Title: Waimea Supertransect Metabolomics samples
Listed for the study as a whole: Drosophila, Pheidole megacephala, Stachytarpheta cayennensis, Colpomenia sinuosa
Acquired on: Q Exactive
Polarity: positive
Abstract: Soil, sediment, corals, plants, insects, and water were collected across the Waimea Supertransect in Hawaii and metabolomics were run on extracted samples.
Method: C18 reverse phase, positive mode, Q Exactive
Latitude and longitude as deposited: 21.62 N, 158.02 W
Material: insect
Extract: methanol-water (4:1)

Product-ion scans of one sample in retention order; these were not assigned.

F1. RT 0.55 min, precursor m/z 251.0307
MZ = [84.0811, 91.9116, 111.1257, 118.9408, 133.0068, 158.9280, 161.0377, 176.9380, 190.9983, 204.9302, 205.0276, 209.0095, 232.9276, 251.0307]
int = [4, 3, 3, 5, 6, 3, 3, 3, 11, 3, 3, 16, 9, 100]

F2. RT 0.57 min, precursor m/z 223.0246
MZ = [88.0221, 134.0271, 223.0238]
int = [41, 100, 2]
